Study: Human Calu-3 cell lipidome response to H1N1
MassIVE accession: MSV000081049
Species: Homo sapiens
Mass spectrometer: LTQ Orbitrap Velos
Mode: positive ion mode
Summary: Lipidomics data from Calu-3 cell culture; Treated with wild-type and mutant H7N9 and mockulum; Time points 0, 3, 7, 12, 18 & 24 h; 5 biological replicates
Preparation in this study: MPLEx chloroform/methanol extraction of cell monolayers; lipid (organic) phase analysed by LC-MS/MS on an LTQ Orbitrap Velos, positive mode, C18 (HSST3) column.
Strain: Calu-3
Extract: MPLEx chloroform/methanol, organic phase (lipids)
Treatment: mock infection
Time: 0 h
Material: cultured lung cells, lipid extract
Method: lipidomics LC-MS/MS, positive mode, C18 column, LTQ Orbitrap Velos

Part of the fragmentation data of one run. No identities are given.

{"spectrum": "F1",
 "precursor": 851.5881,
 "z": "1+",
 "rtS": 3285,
 "ms2": [[361.2588, 259], [569.4511, 364], [666.5995, 372], [679.7250, 249], [751.5331, 341], [753.5881, 720], [764.5109, 999], [767.5140, 325], [769.6238, 869], [792.6135, 575]]}

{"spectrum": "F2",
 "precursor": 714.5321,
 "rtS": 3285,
 "ms2": [[146.9797, 230], [184.0706, 139], [509.4853, 392], [531.4666, 113], [655.4575, 999], [714.5305, 292]]}

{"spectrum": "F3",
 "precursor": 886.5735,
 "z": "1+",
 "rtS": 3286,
 "ms2": [[183.9973, 622], [378.1710, 216], [603.8296, 479], [604.5602, 367], [701.8210, 572], [799.6050, 256], [826.5646, 999], [827.5972, 280], [862.4974, 306], [869.5221, 607]]}

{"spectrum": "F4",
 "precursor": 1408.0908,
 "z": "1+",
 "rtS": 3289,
 "ms2": [[690.5687, 43], [691.7922, 58], [692.5942, 999], [706.6116, 112], [716.5955, 671], [717.5624, 55], [730.6010, 112], [875.7241, 48], [899.6592, 90], [1349.1791, 51]]}

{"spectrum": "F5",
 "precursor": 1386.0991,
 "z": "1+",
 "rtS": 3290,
 "ms2": [[692.5921, 829], [693.5778, 999], [694.5300, 296], [706.5907, 130], [707.5935, 157], [708.6123, 57], [875.5715, 56], [876.6627, 93], [877.7073, 32], [1326.0656, 45]]}

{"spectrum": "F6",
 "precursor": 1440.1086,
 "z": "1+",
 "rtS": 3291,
 "ms2": [[692.5813, 897], [693.5884, 999], [694.6113, 196], [707.6154, 114], [746.5937, 526], [747.5862, 740], [748.6079, 198], [760.6331, 109], [761.6405, 162], [930.6785, 114]]}

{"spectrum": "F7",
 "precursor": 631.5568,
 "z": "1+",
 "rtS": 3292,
 "ms2": [[95.0843, 787], [97.0999, 317], [107.0841, 134], [109.0997, 544], [111.1153, 192], [121.0994, 269], [123.1152, 314], [135.1149, 185], [341.3003, 999], [631.5557, 996]]}

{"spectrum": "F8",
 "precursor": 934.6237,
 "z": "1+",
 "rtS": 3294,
 "ms2": [[390.2657, 449], [426.1014, 791], [708.5800, 314], [741.0447, 339], [873.4952, 394], [874.5500, 609], [878.6604, 999], [879.7505, 416], [900.9185, 344], [916.7076, 919]]}

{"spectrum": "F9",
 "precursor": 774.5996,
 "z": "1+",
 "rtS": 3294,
 "ms2": [[184.0937, 999], [185.0978, 292], [186.0471, 43], [452.5540, 30], [464.4289, 143], [510.5197, 40], [589.6793, 32], [727.7539, 26], [731.6880, 27], [756.8645, 63]]}

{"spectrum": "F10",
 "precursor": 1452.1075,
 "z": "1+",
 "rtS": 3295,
 "ms2": [[692.5830, 984], [693.5929, 999], [694.6061, 173], [706.6476, 149], [758.6022, 575], [759.6297, 710], [760.6350, 274], [772.6317, 114], [773.5991, 148], [942.6403, 130]]}

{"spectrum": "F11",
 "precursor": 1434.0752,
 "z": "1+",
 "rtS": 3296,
 "ms2": [[692.6019, 847], [706.6581, 142], [716.5977, 999], [717.5748, 907], [718.6133, 826], [730.7194, 177], [731.6509, 131], [742.6567, 857], [756.6648, 165], [899.6276, 136]]}

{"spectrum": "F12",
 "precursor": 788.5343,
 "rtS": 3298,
 "ms2": [[184.0469, 820], [490.4889, 96], [503.0157, 241], [504.4169, 207], [505.3658, 154], [507.2115, 341], [647.6813, 182], [690.3838, 420], [729.7438, 999], [745.5592, 173]]}

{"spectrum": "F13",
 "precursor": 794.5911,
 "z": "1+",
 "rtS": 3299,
 "ms2": [[184.0134, 565], [184.9828, 136], [185.9966, 59], [611.5559, 166], [653.6648, 51], [735.5623, 999]]}

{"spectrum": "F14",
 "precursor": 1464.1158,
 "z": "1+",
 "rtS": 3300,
 "ms2": [[692.6207, 999], [706.6272, 107], [716.6356, 209], [717.6307, 254], [718.6372, 235], [746.6309, 345], [747.6559, 235], [772.6301, 825], [786.6589, 164], [955.6847, 122]]}

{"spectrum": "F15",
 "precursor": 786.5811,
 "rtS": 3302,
 "ms2": [[184.0306, 999], [185.0204, 278], [186.0702, 94], [367.1609, 22], [743.6313, 118]]}

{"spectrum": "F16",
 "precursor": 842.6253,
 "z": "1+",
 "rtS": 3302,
 "ms2": [[184.0496, 999], [218.0928, 195], [275.1562, 169], [636.7729, 169], [657.6466, 773], [782.6073, 456], [783.5963, 279], [815.5889, 259], [824.6807, 277], [842.6335, 772]]}

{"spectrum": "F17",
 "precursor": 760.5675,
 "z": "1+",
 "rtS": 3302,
 "ms2": [[184.0564, 999], [185.0546, 68], [186.1649, 124], [198.2215, 34], [479.4382, 55], [520.4254, 36], [521.5004, 54], [700.8087, 102], [703.6056, 67], [732.2463, 35]]}

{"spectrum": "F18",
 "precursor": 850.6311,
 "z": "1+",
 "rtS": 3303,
 "ms2": [[184.0458, 415], [262.0653, 307], [616.6192, 279], [665.6180, 266], [667.5247, 261], [763.6344, 719], [791.6201, 999], [806.7084, 264], [832.8894, 313], [850.6216, 766]]}

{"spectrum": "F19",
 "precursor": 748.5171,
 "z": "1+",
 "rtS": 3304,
 "ms2": [[184.0364, 42], [266.2930, 29], [364.2476, 999], [364.9413, 29], [385.2705, 401], [508.2938, 24], [607.5515, 40], [730.5706, 137]]}

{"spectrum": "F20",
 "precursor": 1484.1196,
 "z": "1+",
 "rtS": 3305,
 "ms2": [[692.5452, 719], [706.7308, 91], [716.5795, 66], [718.6057, 118], [766.6301, 133], [767.6293, 63], [792.6431, 999], [793.6305, 66], [806.6190, 145], [975.5806, 80]]}

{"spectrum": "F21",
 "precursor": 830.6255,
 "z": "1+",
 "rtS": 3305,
 "ms2": [[184.0983, 160], [520.3228, 372], [521.3076, 194], [533.5774, 220], [534.2799, 424], [535.4044, 85], [647.5114, 225], [726.8768, 70], [771.6643, 999], [815.6375, 75]]}

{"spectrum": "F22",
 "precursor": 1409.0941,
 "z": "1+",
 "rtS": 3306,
 "ms2": [[692.6002, 999], [693.5963, 473], [694.6145, 75], [706.5885, 145], [716.5964, 260], [717.6157, 312], [718.6111, 744], [732.6472, 106], [875.7062, 69], [901.6914, 67]]}

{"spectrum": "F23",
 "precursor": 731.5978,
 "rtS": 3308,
 "ms2": [[184.0184, 999], [266.2397, 272], [268.3004, 45], [673.5905, 75], [714.6362, 34], [731.5957, 539]]}

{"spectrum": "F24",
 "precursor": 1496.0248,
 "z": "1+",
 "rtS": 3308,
 "ms2": [[364.2579, 233], [385.3628, 140], [607.5472, 68], [704.6445, 44], [730.7071, 52], [747.9335, 124], [748.5919, 999], [780.5299, 44], [792.5685, 80], [970.8948, 157]]}

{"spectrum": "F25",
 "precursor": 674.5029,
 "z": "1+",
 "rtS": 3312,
 "ms2": [[311.2555, 207], [336.2568, 69], [339.3028, 22], [364.2681, 999], [390.3304, 76], [656.5602, 161]]}

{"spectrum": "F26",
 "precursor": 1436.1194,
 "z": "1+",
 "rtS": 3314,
 "ms2": [[692.6271, 28], [716.6242, 105], [717.7253, 146], [718.6494, 999], [719.6437, 197], [720.6335, 48], [732.6740, 143], [733.6697, 29], [901.7308, 77], [1377.2220, 40]]}

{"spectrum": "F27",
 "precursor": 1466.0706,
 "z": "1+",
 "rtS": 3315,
 "ms2": [[692.6661, 888], [693.6089, 999], [694.6326, 231], [718.6736, 762], [719.6434, 890], [746.6284, 421], [747.6455, 693], [772.6471, 660], [773.6466, 820], [774.6151, 214]]}

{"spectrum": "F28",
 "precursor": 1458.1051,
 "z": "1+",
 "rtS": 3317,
 "ms2": [[692.6100, 999], [706.5565, 110], [716.5989, 94], [740.5009, 77], [742.5817, 118], [766.6001, 800], [767.5896, 39], [780.7095, 126], [949.7269, 106], [1399.0673, 51]]}

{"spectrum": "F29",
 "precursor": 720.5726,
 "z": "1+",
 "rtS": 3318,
 "ms2": [[184.0269, 999], [184.9749, 287], [185.9919, 116]]}

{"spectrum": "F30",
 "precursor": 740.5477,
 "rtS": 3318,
 "ms2": [[146.9797, 240], [184.0706, 111], [535.5006, 323], [557.4819, 151], [599.4938, 27], [680.4547, 33], [681.4724, 999], [740.5450, 280]]}

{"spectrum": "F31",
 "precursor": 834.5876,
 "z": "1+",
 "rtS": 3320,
 "ms2": [[183.9918, 999], [207.9186, 95], [535.5006, 51], [651.4426, 60], [652.7726, 40], [654.8550, 60], [672.6595, 72], [711.4701, 35], [747.5516, 236], [775.5884, 159]]}

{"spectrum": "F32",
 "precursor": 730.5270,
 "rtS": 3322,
 "ms2": [[146.9797, 35], [184.0705, 999], [251.2332, 27], [265.2489, 29], [266.2803, 332], [589.5099, 783]]}

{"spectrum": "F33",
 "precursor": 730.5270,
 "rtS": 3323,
 "ms2": [[184.0349, 529], [534.5980, 129], [584.6486, 159], [589.6950, 127], [605.5420, 781], [606.5588, 999], [633.4714, 56], [669.5129, 173], [671.6008, 152], [711.7382, 205]]}

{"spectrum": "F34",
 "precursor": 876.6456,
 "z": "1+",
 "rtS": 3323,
 "ms2": [[592.2495, 129], [594.3992, 117], [605.6037, 999], [691.7694, 737], [708.0029, 120], [788.8575, 110], [794.6157, 481], [817.5300, 214], [858.5632, 400], [859.6638, 190]]}

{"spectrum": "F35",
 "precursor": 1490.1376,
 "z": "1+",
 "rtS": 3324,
 "ms2": [[716.6324, 74], [717.7815, 121], [718.6349, 999], [732.7210, 134], [758.7150, 41], [772.5928, 806], [773.6492, 106], [786.7001, 161], [955.6904, 112], [1431.1869, 65]]}

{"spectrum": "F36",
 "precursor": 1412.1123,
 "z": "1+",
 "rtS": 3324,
 "ms2": [[692.5910, 776], [693.6062, 888], [694.6409, 202], [706.5823, 123], [707.6158, 138], [718.5815, 840], [719.6041, 999], [720.6111, 216], [732.6133, 131], [733.6195, 141]]}

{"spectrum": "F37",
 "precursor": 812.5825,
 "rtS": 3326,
 "ms2": [[184.0117, 999], [185.1334, 212], [186.0284, 77], [207.9204, 559], [605.5880, 477], [627.5728, 705], [714.6891, 299], [725.5414, 534], [753.5521, 275], [769.4412, 80]]}

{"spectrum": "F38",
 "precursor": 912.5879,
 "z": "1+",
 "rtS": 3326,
 "ms2": [[283.1256, 543], [297.1200, 318], [536.5161, 308], [574.3290, 308], [628.4186, 317], [630.7169, 322], [652.7086, 918], [852.6389, 999], [870.8550, 311], [894.7810, 567]]}

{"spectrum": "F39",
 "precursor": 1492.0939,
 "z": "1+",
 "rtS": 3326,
 "ms2": [[718.6146, 999], [719.6407, 944], [720.7454, 247], [733.6518, 124], [772.6530, 625], [773.7103, 762], [774.6699, 237], [786.6846, 150], [787.6985, 179], [956.6875, 127]]}

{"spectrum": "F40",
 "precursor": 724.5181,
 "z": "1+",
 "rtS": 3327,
 "ms2": [[93.0687, 155], [95.0843, 192], [119.0840, 186], [121.0995, 171], [129.0529, 192], [133.0993, 159], [203.1763, 169], [266.2804, 271], [361.2689, 999], [364.2562, 401]]}

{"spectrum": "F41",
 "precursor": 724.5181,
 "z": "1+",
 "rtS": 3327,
 "ms2": [[203.1162, 490], [459.4853, 702], [468.5172, 939], [562.6804, 774], [600.6105, 574], [612.6454, 600], [706.7081, 999]]}

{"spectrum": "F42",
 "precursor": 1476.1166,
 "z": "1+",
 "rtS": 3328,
 "ms2": [[692.6233, 210], [718.6486, 999], [732.6304, 131], [757.7142, 94], [758.6430, 695], [759.7097, 86], [772.5802, 171], [784.6323, 148], [941.5684, 104], [1417.1519, 100]]}

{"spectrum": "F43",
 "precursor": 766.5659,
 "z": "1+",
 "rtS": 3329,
 "ms2": [[184.0432, 999], [480.3897, 25], [526.3930, 114], [625.5612, 907], [668.5133, 32], [706.5680, 31], [707.5438, 128]]}

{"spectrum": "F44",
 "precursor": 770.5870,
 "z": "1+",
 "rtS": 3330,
 "ms2": [[183.9925, 999], [184.9962, 243], [186.0166, 97], [386.2993, 24], [505.3598, 25], [629.4893, 98], [647.5360, 35], [710.6615, 26], [711.5894, 71], [727.5038, 427]]}

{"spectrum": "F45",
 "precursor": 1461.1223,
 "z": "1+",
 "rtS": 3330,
 "ms2": [[692.5997, 112], [693.6191, 103], [718.6628, 999], [719.6310, 430], [732.6614, 125], [742.6188, 263], [743.6517, 334], [744.6340, 668], [768.7045, 108], [769.6439, 160]]}

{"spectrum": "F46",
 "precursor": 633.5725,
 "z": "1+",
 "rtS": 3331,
 "ms2": [[93.0688, 119], [95.0844, 999], [97.1000, 503], [107.0842, 97], [109.0998, 651], [111.1154, 206], [121.0996, 195], [123.1153, 303], [135.1151, 175], [149.1305, 99]]}

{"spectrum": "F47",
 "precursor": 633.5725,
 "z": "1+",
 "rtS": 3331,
 "ms2": [[165.1868, 45], [249.3076, 64], [267.2445, 219], [275.2787, 140], [293.2695, 999], [321.3413, 55], [331.3264, 56], [349.3339, 505], [559.5881, 231], [577.7047, 49]]}

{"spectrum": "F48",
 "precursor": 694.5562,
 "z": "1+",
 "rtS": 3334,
 "ms2": [[124.9982, 23], [184.0706, 999], [185.0742, 241], [186.0748, 113]]}

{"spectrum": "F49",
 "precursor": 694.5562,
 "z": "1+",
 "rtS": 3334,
 "ms2": [[161.0531, 174], [184.0955, 999], [186.1676, 767], [325.2901, 197], [328.2164, 601], [357.8548, 398], [570.6956, 648]]}

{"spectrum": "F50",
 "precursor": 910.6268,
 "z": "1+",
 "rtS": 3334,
 "ms2": [[184.1471, 382], [305.9698, 397], [360.1527, 393], [462.3092, 524], [578.6017, 318], [823.6884, 407], [850.9326, 999], [851.5808, 825], [892.4634, 532], [893.4752, 306]]}

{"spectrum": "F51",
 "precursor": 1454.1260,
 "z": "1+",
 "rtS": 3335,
 "ms2": [[718.6674, 856], [719.6672, 999], [720.6616, 280], [733.6763, 111], [734.6798, 536], [735.6520, 664], [736.6660, 207], [748.6740, 109], [749.6434, 149], [918.6854, 101]]}

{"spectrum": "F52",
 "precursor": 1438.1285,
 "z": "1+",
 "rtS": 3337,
 "ms2": [[718.6398, 928], [719.6231, 999], [720.5983, 208], [732.6832, 135], [733.6270, 152], [734.7045, 37], [901.6862, 71], [902.6687, 86], [903.7054, 23], [1378.1388, 46]]}

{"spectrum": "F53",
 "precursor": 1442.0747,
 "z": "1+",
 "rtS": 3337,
 "ms2": [[666.6218, 262], [707.6741, 549], [708.6683, 451], [718.7625, 999], [719.8436, 641], [722.5415, 327], [734.7548, 417], [735.6998, 281], [736.7039, 470], [902.5845, 328]]}

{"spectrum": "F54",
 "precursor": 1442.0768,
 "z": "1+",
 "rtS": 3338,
 "ms2": [[106.8806, 70], [184.0706, 999], [185.0735, 120], [186.0726, 76], [466.9535, 72], [719.8100, 67], [957.1964, 72], [1263.5295, 115], [1298.5260, 149], [1340.8624, 76]]}

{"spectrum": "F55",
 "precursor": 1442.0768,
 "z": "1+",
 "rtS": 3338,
 "ms2": [[706.6666, 733], [707.7187, 999], [708.7666, 296], [720.7590, 784], [721.7610, 643], [722.7003, 563], [734.7101, 551], [735.6311, 932], [917.7043, 281], [1432.7965, 416]]}

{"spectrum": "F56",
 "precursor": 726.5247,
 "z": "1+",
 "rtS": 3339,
 "ms2": [[91.0530, 207], [95.0843, 201], [119.0838, 231], [204.1797, 202], [267.2841, 254], [361.2686, 542], [362.2718, 999], [363.2747, 596], [364.2559, 253], [365.2593, 348]]}

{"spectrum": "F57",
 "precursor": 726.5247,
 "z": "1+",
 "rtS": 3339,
 "ms2": [[361.3771, 114], [362.2557, 216], [363.3174, 170], [364.2357, 558], [365.2797, 999], [366.2395, 437], [667.0228, 60], [667.6469, 120], [707.7302, 45], [708.5966, 398]]}

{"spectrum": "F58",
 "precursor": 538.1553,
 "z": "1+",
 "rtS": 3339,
 "ms2": [[149.0427, 968], [151.0393, 267], [281.0470, 722], [282.0475, 308], [283.0440, 806], [299.0572, 850], [300.0579, 435], [301.0547, 999], [346.9689, 297], [417.0285, 884]]}

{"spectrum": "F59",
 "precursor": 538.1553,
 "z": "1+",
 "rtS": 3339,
 "ms2": [[281.0451, 82], [282.0399, 50], [283.0378, 111], [504.1109, 22], [505.1407, 383], [520.2360, 68], [521.1489, 999], [521.9267, 29]]}

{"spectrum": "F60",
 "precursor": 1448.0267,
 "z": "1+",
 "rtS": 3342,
 "ms2": [[361.3518, 90], [364.2211, 194], [583.5874, 115], [704.7636, 54], [706.6353, 124], [718.6713, 67], [724.5560, 999], [730.6405, 53], [744.7213, 98], [946.9003, 161]]}

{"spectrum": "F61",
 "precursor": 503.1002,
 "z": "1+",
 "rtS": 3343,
 "ms2": [[221.0326, 169], [236.2090, 118], [280.9442, 999], [340.8444, 113], [443.3128, 61]]}

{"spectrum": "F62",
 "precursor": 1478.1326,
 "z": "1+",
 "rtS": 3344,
 "ms2": [[717.7275, 32], [718.6482, 999], [732.6650, 124], [734.6080, 72], [744.7145, 122], [760.6243, 711], [761.6707, 51], [774.7383, 142], [943.7522, 109], [1419.0801, 68]]}

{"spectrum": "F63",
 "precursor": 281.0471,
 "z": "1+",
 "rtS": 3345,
 "ms2": [[250.9990, 6], [265.0161, 125], [266.9951, 24], [281.0470, 999]]}

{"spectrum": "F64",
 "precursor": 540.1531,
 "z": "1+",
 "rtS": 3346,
 "ms2": [[149.0427, 710], [151.0394, 544], [283.0441, 902], [285.0415, 340], [299.0571, 294], [301.0548, 999], [302.0553, 363], [303.0516, 448], [417.0278, 276], [419.0263, 759]]}

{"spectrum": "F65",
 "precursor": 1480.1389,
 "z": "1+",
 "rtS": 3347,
 "ms2": [[718.6503, 992], [719.6355, 999], [720.6304, 181], [733.6567, 126], [760.6616, 630], [761.6300, 684], [762.6406, 132], [774.6096, 146], [775.7219, 147], [944.7065, 122]]}

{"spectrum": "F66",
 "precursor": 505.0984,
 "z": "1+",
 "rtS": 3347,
 "ms2": [[221.1428, 131], [223.1076, 103], [281.0205, 750], [281.9822, 436], [283.0397, 999], [342.1408, 48], [342.9872, 241], [415.0242, 100], [416.0750, 101], [417.0637, 610]]}

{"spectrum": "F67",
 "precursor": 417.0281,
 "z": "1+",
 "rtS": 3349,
 "ms2": [[206.2136, 39], [207.9387, 51], [326.9597, 51], [328.9574, 253], [344.9724, 147], [345.9728, 155], [346.9687, 999], [347.9694, 144], [400.9917, 60], [417.0298, 266]]}

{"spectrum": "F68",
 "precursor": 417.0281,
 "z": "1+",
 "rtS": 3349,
 "ms2": [[327.0759, 251], [328.1006, 288], [329.0188, 999], [330.0563, 139], [346.9868, 120], [401.2104, 50]]}

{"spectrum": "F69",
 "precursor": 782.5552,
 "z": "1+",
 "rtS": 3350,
 "ms2": [[146.9797, 999], [184.0707, 136], [265.2488, 22], [441.2319, 26], [467.2465, 45], [577.5107, 455], [599.4922, 716], [723.4825, 226], [782.5559, 88]]}

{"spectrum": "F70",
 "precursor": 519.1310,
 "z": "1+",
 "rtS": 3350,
 "ms2": [[147.0634, 73], [149.0425, 842], [167.0531, 191], [221.0806, 120], [225.0390, 120], [281.0468, 795], [299.0570, 999], [326.9610, 133], [344.9719, 303], [359.0222, 92]]}

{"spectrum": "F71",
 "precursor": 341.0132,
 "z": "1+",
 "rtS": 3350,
 "ms2": [[91.0558, 9], [112.0209, 7], [129.9003, 9], [216.9755, 8], [246.1906, 7], [315.8680, 9], [324.9817, 290], [325.9806, 25], [326.9527, 8], [341.0132, 999]]}

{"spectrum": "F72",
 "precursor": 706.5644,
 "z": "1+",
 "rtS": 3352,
 "ms2": [[184.0008, 674], [185.0287, 27], [266.2162, 999], [268.3320, 45], [420.3604, 61], [552.6062, 25], [583.5883, 21], [663.5522, 34]]}

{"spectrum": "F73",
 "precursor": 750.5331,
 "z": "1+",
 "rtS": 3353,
 "ms2": [[91.0531, 163], [93.0688, 161], [95.0844, 177], [119.0841, 201], [133.0994, 157], [266.2806, 155], [361.2691, 511], [364.2564, 210], [387.2845, 999], [390.2717, 247]]}

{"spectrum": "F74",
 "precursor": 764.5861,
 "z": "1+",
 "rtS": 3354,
 "ms2": [[124.9982, 28], [184.0706, 999], [185.0742, 420], [186.0749, 448], [187.0786, 99]]}

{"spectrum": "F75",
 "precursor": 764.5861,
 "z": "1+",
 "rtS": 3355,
 "ms2": [[184.0233, 922], [185.0330, 616], [185.9860, 999], [187.0287, 180], [404.2451, 40], [471.3979, 62], [508.3989, 63], [623.4937, 47], [667.5503, 201], [705.6149, 561]]}

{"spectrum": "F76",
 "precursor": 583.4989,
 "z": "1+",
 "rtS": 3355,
 "ms2": [[91.0531, 271], [93.0689, 343], [95.0844, 619], [97.0639, 271], [97.1001, 238], [107.0845, 219], [109.0998, 357], [121.0996, 440], [135.1152, 232], [279.2642, 999]]}

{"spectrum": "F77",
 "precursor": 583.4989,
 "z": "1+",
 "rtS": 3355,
 "ms2": [[279.3468, 601], [284.8120, 653], [359.3575, 999], [464.6831, 446], [491.4282, 597], [499.4561, 989]]}

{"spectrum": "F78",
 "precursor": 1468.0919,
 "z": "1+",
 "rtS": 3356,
 "ms2": [[706.7140, 999], [707.5986, 691], [760.6389, 735], [761.7688, 800], [774.5854, 179], [775.9499, 318], [791.8226, 128], [1364.1794, 133], [1407.6787, 126], [1409.0415, 124]]}

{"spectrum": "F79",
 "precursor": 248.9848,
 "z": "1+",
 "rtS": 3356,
 "ms2": [[192.9785, 10], [205.0135, 25], [210.9872, 13], [223.0240, 232], [224.0249, 22], [228.9985, 18], [233.9619, 13], [238.9646, 58], [240.9448, 7], [248.9851, 999]]}

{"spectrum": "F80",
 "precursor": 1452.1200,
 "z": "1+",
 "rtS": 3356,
 "ms2": [[692.6411, 999], [718.6909, 713], [721.3334, 123], [734.6685, 277], [760.0823, 102], [760.7465, 910], [761.6493, 128], [774.6466, 191], [943.7635, 102], [1393.1022, 153]]}

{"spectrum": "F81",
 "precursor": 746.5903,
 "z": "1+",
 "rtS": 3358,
 "ms2": [[184.0286, 999], [184.9867, 204], [186.1048, 36], [386.2995, 28], [481.3366, 54], [484.5606, 22], [605.5463, 140], [606.5444, 37], [703.5614, 519], [704.6323, 67]]}

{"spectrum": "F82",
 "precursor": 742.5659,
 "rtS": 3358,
 "ms2": [[184.0731, 999], [460.4206, 82], [618.4384, 276]]}

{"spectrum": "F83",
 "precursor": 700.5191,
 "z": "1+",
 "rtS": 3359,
 "ms2": [[95.0844, 60], [109.0998, 41], [121.0996, 31], [123.1152, 27], [266.2804, 77], [311.2539, 214], [337.2692, 999], [339.2844, 49], [364.2563, 169], [390.2719, 29]]}

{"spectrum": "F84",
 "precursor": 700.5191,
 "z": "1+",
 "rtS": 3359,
 "ms2": [[266.2858, 27], [337.2639, 234], [362.3013, 70], [364.2340, 999], [365.1670, 26], [390.3058, 257], [537.6646, 20], [682.5146, 175]]}

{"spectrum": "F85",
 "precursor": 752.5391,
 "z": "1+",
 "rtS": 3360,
 "ms2": [[91.0531, 210], [95.0844, 195], [361.2690, 307], [362.2721, 646], [363.2759, 314], [365.2592, 201], [387.2848, 566], [388.2879, 999], [389.2902, 782], [391.2748, 238]]}

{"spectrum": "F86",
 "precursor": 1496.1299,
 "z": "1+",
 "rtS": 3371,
 "ms2": [[734.6571, 866], [735.5609, 999], [736.6761, 277], [748.5770, 112], [760.5780, 602], [761.6567, 899], [762.7988, 309], [774.7984, 141], [918.7722, 114], [944.7346, 103]]}

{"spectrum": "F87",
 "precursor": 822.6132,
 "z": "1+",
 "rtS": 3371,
 "ms2": [[184.0448, 276], [185.1049, 62], [186.0576, 69], [540.1354, 38], [566.5631, 170], [639.6515, 999], [640.5731, 53], [641.8232, 75], [763.4707, 646], [804.5637, 45]]}

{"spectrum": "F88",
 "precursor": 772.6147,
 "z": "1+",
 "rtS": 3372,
 "ms2": [[184.0820, 508], [185.1277, 46], [386.4447, 177], [479.4765, 68], [481.3010, 105], [625.0151, 44], [631.6237, 457], [632.3585, 46], [649.5475, 119], [729.6052, 999]]}

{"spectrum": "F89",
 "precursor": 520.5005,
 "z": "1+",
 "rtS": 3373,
 "ms2": [[95.0843, 33], [109.0998, 25], [252.2649, 125], [253.2685, 124], [256.2594, 27], [264.2647, 896], [265.2682, 999], [282.2750, 192], [283.2785, 210], [503.4943, 56]]}

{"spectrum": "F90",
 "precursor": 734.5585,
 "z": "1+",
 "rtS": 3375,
 "ms2": [[155.0297, 28], [184.0501, 999], [185.1356, 95], [267.1972, 43], [293.2340, 24], [361.1667, 39], [467.4239, 29], [589.6801, 58], [692.5585, 95]]}

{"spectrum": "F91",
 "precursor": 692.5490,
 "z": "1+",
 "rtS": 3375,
 "ms2": [[183.9417, 315], [327.2105, 999], [351.7321, 302], [373.3083, 644], [410.2928, 402], [671.1096, 173]]}

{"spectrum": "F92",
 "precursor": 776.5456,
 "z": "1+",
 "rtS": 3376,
 "ms2": [[91.0530, 66], [93.0687, 82], [95.0844, 90], [107.0841, 70], [121.0995, 67], [184.0706, 733], [198.0861, 90], [292.2959, 182], [387.2841, 999], [390.2715, 200]]}

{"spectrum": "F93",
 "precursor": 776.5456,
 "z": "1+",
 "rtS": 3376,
 "ms2": [[198.1027, 186], [199.1748, 112], [200.1853, 54], [387.3770, 387], [390.2411, 999], [464.3143, 59], [550.7943, 47], [593.3639, 24], [751.4037, 84], [758.8700, 67]]}

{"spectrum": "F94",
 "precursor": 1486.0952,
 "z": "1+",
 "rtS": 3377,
 "ms2": [[692.5071, 182], [708.4889, 94], [716.6405, 178], [717.9117, 121], [718.6731, 999], [744.7388, 97], [768.6531, 846], [770.6594, 193], [782.7448, 160], [794.6802, 318]]}

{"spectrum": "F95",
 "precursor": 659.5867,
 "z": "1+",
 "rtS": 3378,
 "ms2": [[95.0843, 900], [97.0999, 309], [107.0841, 131], [109.0997, 607], [111.1153, 168], [121.0995, 275], [123.1151, 289], [135.1148, 201], [137.1305, 127], [659.5874, 999]]}

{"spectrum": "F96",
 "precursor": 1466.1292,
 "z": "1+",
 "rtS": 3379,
 "ms2": [[706.6998, 999], [718.5649, 39], [748.5460, 38], [760.6548, 487], [774.7928, 174], [887.8385, 37], [943.7157, 97], [945.6678, 26], [955.7716, 43], [1407.2971, 31]]}

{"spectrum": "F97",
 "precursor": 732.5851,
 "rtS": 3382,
 "ms2": [[184.0029, 558], [185.1893, 89], [586.6168, 213], [587.7072, 650], [588.3943, 65], [607.6750, 524], [608.5816, 953], [609.6082, 999], [612.6204, 61], [732.5950, 257]]}

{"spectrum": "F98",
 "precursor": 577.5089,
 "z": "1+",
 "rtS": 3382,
 "ms2": [[95.0843, 722], [97.0999, 311], [109.0997, 500], [111.1153, 146], [121.0995, 256], [123.1151, 240], [135.1149, 289], [239.2332, 155], [265.2487, 240], [577.5103, 999]]}

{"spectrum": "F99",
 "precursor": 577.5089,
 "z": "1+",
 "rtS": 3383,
 "ms2": [[135.0968, 79], [137.0016, 87], [151.1408, 67], [191.1523, 56], [239.2582, 541], [240.2890, 57], [247.2278, 387], [265.2147, 999], [321.3133, 96], [559.4946, 82]]}

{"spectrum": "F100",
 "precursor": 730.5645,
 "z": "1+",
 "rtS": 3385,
 "ms2": [[184.1995, 231], [337.2340, 68], [463.1304, 180], [585.6241, 190], [607.6635, 999], [608.3145, 158], [711.0355, 70]]}
